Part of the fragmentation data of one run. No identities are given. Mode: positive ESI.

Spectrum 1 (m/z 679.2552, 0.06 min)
{"peak_mz": [367.142, 366.139, 365.137, 345.929, 338.114, 337.105], "height": [10, 15, 100, 4, 6, 39]}

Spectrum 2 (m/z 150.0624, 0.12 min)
{"peak_mz": [150.062, 132.941, 118.978, 105.030, 98.008, 89.054], "height": [82, 9, 13, 100, 7, 9]}

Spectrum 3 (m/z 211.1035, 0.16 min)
{"peak_mz": [196.920, 191.144, 179.008, 175.146, 174.063, 160.987, 150.063, 149.122, 149.056, 148.018, 107.042, 105.029, 97.060, 95.042], "height": [6, 7, 8, 7, 12, 6, 34, 8, 100, 6, 6, 37, 9, 7]}

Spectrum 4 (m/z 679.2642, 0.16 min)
{"peak_mz": [618.059, 617.635, 580.424, 538.542, 371.074, 367.151, 366.192, 366.140, 365.136, 338.142, 338.105, 337.107, 164.918, 149.048], "height": [4, 3, 4, 4, 3, 6, 4, 29, 100, 4, 3, 51, 4, 3]}

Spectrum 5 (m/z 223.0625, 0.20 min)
{"peak_mz": [219.980, 218.982, 216.955, 200.974, 190.990, 182.958, 182.081, 179.997, 176.940, 172.980, 170.052, 162.994, 140.963, 105.025], "height": [7, 100, 8, 21, 7, 15, 6, 6, 8, 6, 7, 6, 9, 7]}

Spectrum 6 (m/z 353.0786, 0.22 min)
{"peak_mz": [353.081, 298.020, 272.063, 264.070, 249.056, 241.044, 234.960, 219.025, 216.921, 203.049, 173.040, 158.964, 106.946, 90.972], "height": [65, 10, 11, 14, 10, 13, 9, 12, 13, 100, 18, 9, 10, 21]}

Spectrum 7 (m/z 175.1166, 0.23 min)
{"peak_mz": [175.116, 173.036, 167.023, 161.996, 160.074, 159.075, 158.091, 145.023, 144.017, 139.043, 130.090, 116.065, 116.037, 106.947], "height": [100, 5, 4, 4, 3, 28, 8, 3, 5, 3, 8, 11, 4, 3]}

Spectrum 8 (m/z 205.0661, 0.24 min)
{"peak_mz": [205.066, 203.051, 194.038, 193.064, 185.043, 170.993, 170.038, 164.030, 153.036, 145.049, 143.074, 138.024, 132.032, 115.008], "height": [100, 16, 1, 1, 2, 1, 1, 1, 1, 3, 1, 1, 3, 1]}

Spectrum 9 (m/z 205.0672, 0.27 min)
{"peak_mz": [205.068, 203.051, 176.030, 170.022, 144.066, 135.943, 133.029, 127.038, 122.018, 109.024, 97.998, 96.038, 84.955, 79.049], "height": [100, 7, 4, 4, 4, 3, 3, 5, 3, 3, 4, 3, 6, 4]}

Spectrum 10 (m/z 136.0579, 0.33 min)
{"peak_mz": [136.059, 121.033, 121.019, 119.044, 91.051, 88.033], "height": [100, 6, 7, 17, 6, 5]}

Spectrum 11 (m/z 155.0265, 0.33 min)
{"peak_mz": [155.026, 146.994, 141.028, 137.023, 128.982, 128.020, 119.015, 110.061, 102.989, 101.014, 100.990, 100.023, 91.033, 91.017], "height": [5, 6, 7, 6, 8, 100, 15, 4, 3, 15, 7, 4, 8, 4]}

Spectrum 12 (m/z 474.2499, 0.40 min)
{"peak_mz": [377.075, 376.953, 337.108, 315.015, 291.087, 273.974, 261.113, 251.018, 227.052, 210.072, 163.073, 135.026, 132.099, 86.090], "height": [5, 3, 6, 4, 3, 3, 5, 3, 3, 3, 33, 3, 100, 11]}

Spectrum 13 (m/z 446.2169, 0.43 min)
{"peak_mz": [353.110, 338.111, 258.061, 257.067, 240.104, 234.088, 233.077, 168.060, 150.062, 149.059, 133.101, 132.099, 87.095, 86.094], "height": [3, 4, 4, 5, 3, 8, 12, 4, 3, 15, 10, 100, 4, 9]}

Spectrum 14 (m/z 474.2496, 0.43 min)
{"peak_mz": [366.138, 338.102, 329.147, 287.037, 286.091, 261.111, 260.081, 163.075, 149.097, 133.106, 132.099, 87.105, 87.087, 86.093], "height": [8, 13, 7, 8, 7, 6, 6, 53, 8, 9, 100, 9, 6, 13]}

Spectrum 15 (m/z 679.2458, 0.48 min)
{"peak_mz": [622.026, 498.057, 484.527, 463.066, 458.150, 402.076, 367.133, 366.139, 365.137, 338.112, 337.106, 278.087, 262.052, 185.110], "height": [6, 4, 6, 5, 5, 4, 4, 21, 100, 11, 53, 4, 6, 4]}

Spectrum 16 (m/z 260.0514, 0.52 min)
{"peak_mz": [230.994, 230.961, 225.047, 223.995, 175.014, 151.051, 150.964, 145.012, 139.038, 127.046, 123.084, 107.024, 100.984, 86.091], "height": [46, 41, 44, 43, 39, 44, 39, 38, 38, 52, 57, 39, 44, 100]}

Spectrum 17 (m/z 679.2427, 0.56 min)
{"peak_mz": [582.090, 577.012, 574.052, 550.045, 512.534, 477.060, 453.868, 383.946, 367.143, 366.141, 365.135, 365.085, 338.107, 337.102], "height": [3, 3, 3, 3, 3, 3, 3, 3, 4, 17, 100, 4, 7, 23]}

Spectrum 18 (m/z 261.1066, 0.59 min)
{"peak_mz": [261.108, 252.997, 244.134, 215.047, 198.990, 191.041, 183.135, 179.035, 176.103, 163.021, 132.098, 129.086, 114.094, 86.056], "height": [100, 9, 10, 7, 9, 6, 7, 10, 14, 6, 6, 7, 7, 8]}

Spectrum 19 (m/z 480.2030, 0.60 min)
{"peak_mz": [472.216, 379.069, 365.152, 338.109, 337.101, 312.997, 295.113, 289.960, 261.114, 166.083, 157.044, 149.056, 145.050, 120.076], "height": [7, 7, 9, 12, 25, 8, 7, 7, 7, 100, 8, 17, 9, 44]}

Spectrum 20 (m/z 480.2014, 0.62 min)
{"peak_mz": [366.035, 338.105, 337.105, 308.928, 305.024, 283.076, 267.146, 261.106, 252.976, 244.074, 233.072, 167.085, 166.084, 120.075], "height": [6, 7, 32, 5, 6, 6, 6, 7, 5, 6, 5, 9, 100, 28]}

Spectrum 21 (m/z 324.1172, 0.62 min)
{"peak_mz": [324.116, 309.208, 309.087, 288.028, 281.010, 280.954, 256.956, 240.121, 212.083, 204.029, 193.080, 192.074, 166.085, 163.048], "height": [20, 9, 8, 10, 7, 9, 9, 7, 8, 9, 7, 100, 12, 7]}

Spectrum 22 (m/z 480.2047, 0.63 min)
{"peak_mz": [477.683, 372.114, 365.090, 358.094, 349.008, 337.104, 233.087, 183.099, 168.086, 167.081, 166.084, 149.052, 121.080, 120.077], "height": [7, 6, 6, 6, 5, 32, 6, 6, 5, 6, 100, 7, 16, 20]}

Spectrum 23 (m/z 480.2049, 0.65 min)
{"peak_mz": [413.085, 353.185, 348.054, 347.043, 338.103, 337.098, 268.161, 228.064, 168.092, 167.087, 166.086, 150.061, 149.063, 120.078], "height": [7, 7, 7, 8, 9, 8, 8, 6, 6, 22, 100, 7, 9, 38]}

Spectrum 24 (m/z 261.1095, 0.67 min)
{"peak_mz": [261.110, 238.946, 220.996, 201.040, 191.027, 190.049, 189.007, 188.065, 181.002, 166.085, 161.996, 157.131, 138.083, 123.120], "height": [100, 5, 4, 6, 7, 5, 4, 6, 10, 5, 5, 5, 8, 5]}

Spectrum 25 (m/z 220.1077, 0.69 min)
{"peak_mz": [220.107, 209.057, 189.127, 177.119, 176.114, 173.119, 158.047, 154.925, 140.017, 135.093, 131.039, 125.058, 95.059, 83.042], "height": [40, 8, 7, 18, 100, 5, 9, 10, 6, 12, 6, 5, 17, 8]}

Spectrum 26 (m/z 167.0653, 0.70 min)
{"peak_mz": [167.066, 164.979, 149.056, 149.004, 139.095, 131.046, 130.955, 125.057, 121.080, 120.077, 103.049, 95.046, 93.068, 84.955], "height": [44, 2, 11, 4, 2, 7, 3, 3, 27, 100, 6, 3, 2, 4]}

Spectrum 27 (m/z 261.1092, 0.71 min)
{"peak_mz": [242.135, 209.144, 209.069, 209.044, 200.089, 176.096, 173.076, 155.077, 145.042, 136.920, 87.039], "height": [66, 63, 54, 54, 57, 63, 100, 69, 57, 49, 57]}

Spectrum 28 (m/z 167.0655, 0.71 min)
{"peak_mz": [167.065, 163.033, 151.033, 150.062, 149.056, 143.996, 132.046, 125.981, 125.048, 124.023, 121.078, 120.077, 105.028, 102.967], "height": [100, 4, 5, 4, 6, 7, 7, 7, 5, 5, 15, 64, 10, 7]}

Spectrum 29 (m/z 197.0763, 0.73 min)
{"peak_mz": [197.077, 180.067, 179.113, 179.010, 173.985, 172.948, 169.042, 158.015, 157.998, 154.939, 149.132, 137.054, 105.026, 97.059], "height": [100, 7, 6, 8, 6, 7, 7, 7, 5, 7, 7, 12, 5, 7]}

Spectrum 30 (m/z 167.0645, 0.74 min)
{"peak_mz": [167.066, 163.027, 162.010, 153.012, 152.041, 141.123, 141.049, 137.168, 125.979, 120.077, 106.021, 105.031, 93.029, 84.954], "height": [100, 12, 9, 7, 6, 5, 5, 5, 5, 31, 7, 13, 5, 7]}

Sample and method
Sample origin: Homo sapiens
Acquired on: maXis
Clinical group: healthy
Material: skin
Dataset: DrugMetabolism
Keywords: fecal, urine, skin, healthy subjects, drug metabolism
